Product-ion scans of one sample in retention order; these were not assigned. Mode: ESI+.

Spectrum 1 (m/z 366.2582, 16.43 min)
[88.076,3]
[88.113,49]
[100.113,2]
[201.046,11]
[223.107,4]
[279.093,100]
[282.178,3]
[324.196,3]
[331.250,3]
[366.254,22]

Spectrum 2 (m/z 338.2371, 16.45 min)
[59.064,8]
[83.086,13]
[84.083,13]
[88.113,25]
[100.113,100]
[101.060,7]
[127.088,7]
[149.026,6]
[167.073,16]
[169.098,7]
[194.093,10]
[195.078,9]
[195.123,7]
[211.117,8]
[212.140,15]
[213.124,8]
[218.044,7]
[236.141,9]
[237.123,16]
[238.095,8]
[238.157,7]
[239.142,45]
[254.145,10]
[254.188,12]
[255.133,18]
[255.147,17]
[255.181,14]
[277.956,26]
[280.105,13]
[296.166,18]
[296.199,22]
[296.216,8]
[320.200,7]
[321.169,11]
[321.188,7]
[321.209,7]

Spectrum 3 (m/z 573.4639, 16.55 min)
[59.064,23]
[513.130,2]
[513.209,3]
[573.464,100]

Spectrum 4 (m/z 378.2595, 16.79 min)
[100.113,17]
[201.045,10]
[255.979,4]
[256.965,10]
[257.968,16]
[279.093,100]
[295.177,6]
[318.013,2]
[318.036,2]
[378.256,28]

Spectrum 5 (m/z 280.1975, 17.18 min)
[84.082,8]
[88.114,10]
[98.976,100]
[99.979,29]
[126.091,5]
[137.035,7]
[149.023,55]
[150.027,50]
[154.062,6]
[158.013,6]
[158.996,41]
[159.033,49]
[160.000,38]
[160.036,46]
[160.988,10]
[169.098,7]
[179.079,5]
[196.108,16]
[197.098,6]
[197.143,7]
[201.046,30]
[202.050,49]
[206.089,6]
[210.123,10]
[219.054,10]
[219.090,6]
[219.960,7]
[220.024,9]
[220.057,22]
[220.095,18]
[221.125,7]
[238.156,40]
[238.192,7]
[245.137,6]
[252.171,20]
[263.150,6]

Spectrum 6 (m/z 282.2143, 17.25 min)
[84.083,12]
[88.113,19]
[101.949,7]
[102.970,14]
[127.087,4]
[134.096,4]
[139.014,8]
[139.050,4]
[139.088,4]
[162.005,53]
[180.074,4]
[180.116,6]
[180.979,91]
[181.061,9]
[181.096,15]
[181.135,4]
[183.110,6]
[183.145,5]
[197.161,5]
[198.085,6]
[198.125,4]
[199.142,20]
[222.012,8]
[222.028,6]
[222.056,12]
[222.164,10]
[223.107,20]
[223.147,7]
[240.096,5]
[240.136,14]
[240.172,21]
[247.120,6]
[264.166,6]
[264.207,8]
[265.169,12]
[282.215,100]

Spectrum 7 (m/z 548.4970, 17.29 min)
[74.098,2]
[88.113,4]
[102.131,3]
[107.050,17]
[149.060,41]
[163.113,7]
[167.070,22]
[205.123,6]
[219.171,2]
[306.141,3]
[317.106,3]
[413.266,7]
[419.352,84]
[461.251,2]
[465.235,3]
[468.395,2]
[475.250,2]
[475.302,3]
[475.414,100]
[488.223,3]
[489.254,9]
[490.271,4]
[513.402,6]
[531.404,2]
[531.477,18]
[548.501,94]

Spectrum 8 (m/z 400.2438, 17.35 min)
[74.099,9]
[88.077,22]
[88.113,100]
[100.113,5]
[128.954,2]
[271.154,5]
[339.971,7]
[383.227,2]
[383.278,3]
[400.246,63]

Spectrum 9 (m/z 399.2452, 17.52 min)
[59.063,3]
[88.114,15]
[100.113,4]
[102.128,6]
[128.955,4]
[173.094,3]
[180.978,3]
[197.134,2]
[199.075,6]
[234.900,8]
[256.964,39]
[299.161,16]
[312.189,3]
[320.873,4]
[320.948,6]
[330.972,3]
[338.894,8]
[338.967,100]
[339.007,6]
[339.147,3]
[362.910,3]
[380.897,8]
[381.317,18]

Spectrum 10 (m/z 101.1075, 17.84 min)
[54.044,2]
[55.057,51]
[56.061,80]
[59.064,60]
[83.086,4]
[84.091,100]

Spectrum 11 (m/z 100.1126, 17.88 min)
[53.042,4]
[55.058,100]
[83.088,68]
[100.114,51]

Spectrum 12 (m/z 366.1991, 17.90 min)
[88.079,3]
[88.114,24]
[100.112,8]
[100.121,2]
[139.035,2]
[164.924,3]
[181.056,5]
[181.064,5]
[201.045,16]
[201.055,6]
[223.106,3]
[223.116,3]
[279.094,100]
[279.175,4]
[282.182,4]
[286.893,6]
[296.923,8]
[314.921,2]
[314.932,4]
[324.183,5]
[331.967,8]
[349.160,2]
[366.199,25]

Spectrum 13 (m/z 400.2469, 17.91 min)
[74.098,21]
[88.077,66]
[88.114,100]
[100.117,17]
[278.847,4]
[299.150,4]
[400.242,48]

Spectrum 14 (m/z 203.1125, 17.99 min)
[82.999,100]
[101.009,92]
[101.952,3]
[102.972,3]
[125.028,7]
[128.952,33]
[143.020,27]
[143.057,92]
[161.967,12]
[172.107,4]
[186.134,17]
[203.115,40]

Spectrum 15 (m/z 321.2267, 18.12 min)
[84.083,3]
[98.977,18]
[100.115,7]
[154.932,13]
[158.997,2]
[172.945,15]
[176.119,3]
[178.097,3]
[194.091,2]
[194.923,9]
[196.109,8]
[196.153,4]
[200.054,8]
[200.972,100]
[214.993,10]
[216.926,6]
[216.988,6]
[218.978,6]
[220.072,3]
[220.143,6]
[228.134,3]
[234.920,5]
[238.113,7]
[238.157,12]
[238.180,4]
[238.195,3]
[240.995,11]
[258.975,5]
[260.959,31]
[261.028,21]
[276.932,5]
[279.135,6]
[279.167,4]
[279.223,6]
[303.150,3]
[321.230,53]

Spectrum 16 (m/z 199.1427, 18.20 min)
[54.993,2]
[56.966,4]
[57.940,9]
[96.997,3]
[97.041,4]
[97.992,3]
[98.961,13]
[98.976,100]
[99.978,2]
[100.114,7]
[113.984,12]
[115.048,11]
[115.084,3]
[116.072,3]
[116.949,20]
[126.967,6]
[129.062,2]
[129.097,3]
[129.107,11]
[138.967,5]
[139.000,4]
[139.087,3]
[140.001,15]
[140.035,4]
[156.086,3]
[157.095,23]
[157.134,3]
[157.973,98]
[158.012,56]
[180.977,15]
[181.026,4]
[199.145,82]

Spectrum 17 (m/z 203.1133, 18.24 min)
[82.999,100]
[101.010,45]
[128.954,10]
[143.021,30]
[143.054,64]
[203.109,26]

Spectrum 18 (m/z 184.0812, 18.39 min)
[82.999,100]
[84.083,10]
[101.009,31]
[101.108,26]
[101.952,5]
[124.024,56]
[142.976,4]
[143.018,8]
[143.056,49]
[184.082,28]

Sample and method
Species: Homo sapiens
Run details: clinical group: scleroderma, high risk, borderline pulmonary pressures; material: plasma; treatment: peak exercise; method: reversed-phase LC-MS, positive mode, QTOF
Dataset: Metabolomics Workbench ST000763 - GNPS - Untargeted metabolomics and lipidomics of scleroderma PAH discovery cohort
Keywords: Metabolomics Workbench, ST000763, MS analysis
